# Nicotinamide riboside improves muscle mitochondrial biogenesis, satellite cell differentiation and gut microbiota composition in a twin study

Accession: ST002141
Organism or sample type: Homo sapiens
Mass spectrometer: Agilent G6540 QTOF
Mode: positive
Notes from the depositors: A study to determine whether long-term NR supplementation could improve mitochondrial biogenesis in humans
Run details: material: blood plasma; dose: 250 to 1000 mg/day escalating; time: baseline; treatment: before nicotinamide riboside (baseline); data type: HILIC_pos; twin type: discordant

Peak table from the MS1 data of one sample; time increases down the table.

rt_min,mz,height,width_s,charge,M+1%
4.92,409.370,4.7e2,15,-,-
4.92,272.232,4.0e2,15,-,-
4.93,468.387,1.3e3,13,1,35
4.93,624.841,6.9e2,4,-,-
4.93,151.004,5.6e2,7,-,-
4.93,383.381,4.7e2,6,-,-
4.93,333.297,4.1e2,12,-,-
4.94,420.884,1.0e3,12,-,-
4.94,488.869,9.2e2,12,-,-
4.94,556.859,6.9e2,5,-,-
4.94,439.377,6.7e2,8,-,-
4.94,309.224,5.1e2,5,-,-
4.94,363.308,4.7e2,20,-,-
4.95,707.484,5.9e2,5,-,-
4.95,351.331,4.8e2,12,-,-
4.95,628.495,4.3e2,12,-,-
4.96,216.922,1.6e3,12,-,-
4.96,354.890,4.1e2,8,-,-
4.97,239.148,7.5e2,12,-,-
4.97,226.157,5.6e2,6,-,-
4.97,336.310,5.5e2,24,-,-
4.97,114.065,4.5e2,16,-,-
4.97,157.133,4.3e2,10,-,-
4.98,222.113,7.4e2,9,-,-
4.98,414.266,5.0e2,7,-,-
4.98,195.187,4.1e2,4,-,-
4.98,217.103,4.1e2,7,-,-
4.99,105.954,1.4e3,14,-,-
4.99,218.919,7.2e2,10,-,-
5.00,435.319,9.4e2,16,-,-
5.00,228.196,8.7e2,5,-,-
5.00,559.515,5.6e2,7,-,-
5.00,339.345,5.3e2,9,-,-
5.00,213.141,5.1e2,7,-,-
5.00,497.423,4.1e2,18,-,-
5.01,394.351,2.1e3,42,-,-
5.01,174.124,8.1e2,9,-,-
5.01,199.129,6.2e2,18,-,-
5.02,284.295,1.1e3,9,1,30
5.02,273.167,6.3e2,12,-,-
